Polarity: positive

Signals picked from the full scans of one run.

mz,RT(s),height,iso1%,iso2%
276.071,835,4.6e4,-,-
179.035,835,4.3e4,-,-
199.143,835,4.2e4,-,-
366.040,836,1.9e5,14,-
714.391,836,6.5e4,-,-
665.128,836,5.3e4,-,-
780.064,836,4.6e4,-,-
382.014,836,4.1e4,-,-
714.641,838,2.8e5,-,-
857.269,838,1.8e5,-,-
367.093,838,1.8e5,-,-
175.057,838,1.3e5,-,-
857.568,838,1.2e5,-,-
857.669,838,9.9e4,-,-
715.059,838,8.6e4,-,-
988.706,838,8.2e4,-,-
952.519,838,6.9e4,-,-
75.075,838,6.0e4,-,-
385.072,838,4.4e4,-,-
421.335,838,4.4e4,-,-
175.105,839,5.8e4,-,-
518.171,839,4.2e4,-,-
175.110,841,2.4e5,-,-
83.060,841,2.0e5,-,-
175.179,841,1.6e5,-,-
175.108,841,8.4e4,-,-
185.193,841,5.0e4,-,-
175.111,842,2.5e5,-,-
175.125,842,2.2e5,-,-
177.123,842,1.4e5,-,-
710.077,842,5.1e4,-,-
184.130,844,3.1e5,-,-
185.134,844,1.0e5,-,-
185.060,844,5.8e4,-,-
158.092,845,3.1e5,8,-
70.065,845,2.2e5,-,-
157.109,845,5.3e4,-,-
709.933,845,5.3e4,-,-
175.090,845,4.3e4,-,-
237.169,845,4.3e4,-,-
175.134,845,4.1e4,-,-
226.180,847,1.1e5,-,-
185.120,847,1.1e5,-,-
167.104,847,1.1e5,-,-
116.071,847,9.9e4,-,-
371.212,847,7.1e4,-,-
213.075,847,6.9e4,-,-
386.206,847,6.8e4,-,-
381.220,847,6.2e4,-,-
179.090,847,5.8e4,-,-
155.107,847,4.8e4,-,-
237.081,847,4.7e4,-,-
359.238,847,4.6e4,-,-
235.056,847,4.1e4,-,-
130.098,848,2.1e5,8,-
175.113,848,2.1e5,-,-
175.058,848,1.3e5,-,-
175.181,848,1.3e5,-,-
175.129,848,1.2e5,-,-
138.105,848,1.1e5,-,-
75.075,848,1.1e5,-,-
187.131,848,9.5e4,-,-
238.115,848,8.6e4,-,-
175.132,848,6.0e4,-,-
349.230,848,5.8e4,-,-
857.166,848,4.4e4,-,-
127.062,848,4.1e4,-,-
207.109,850,3.1e5,-,-
219.083,850,2.4e5,-,-
229.091,850,1.3e5,-,-
185.061,850,5.9e4,-,-
253.096,850,5.8e4,-,-
185.138,850,5.7e4,-,-
175.103,850,4.3e4,-,-
185.119,853,1.4e5,-,-
248.123,853,4.2e4,-,-
185.116,855,4.9e4,-,-
186.134,856,4.4e4,-,-
123.040,858,2.2e5,-,-
139.018,858,6.4e4,-,-
125.038,859,4.2e4,-,-
128.954,864,2.7e5,-,-
89.107,869,3.2e5,-,-
366.066,869,8.3e4,-,-
371.022,870,6.3e4,-,-
152.047,870,4.7e4,-,-
349.039,873,5.4e4,-,-
428.036,878,4.0e4,-,-
89.107,884,3.4e5,-,-
144.982,886,2.3e5,-,-
100.112,892,8.4e4,-,-
89.107,910,4.7e5,-,-
144.982,924,2.4e5,6,-
250.988,924,5.6e4,-,-
89.107,926,4.5e5,-,-
257.933,932,6.2e4,-,-
241.154,940,5.0e4,-,-
277.199,940,4.7e4,-,-
244.190,943,9.1e4,-,-
89.107,951,4.6e5,-,-
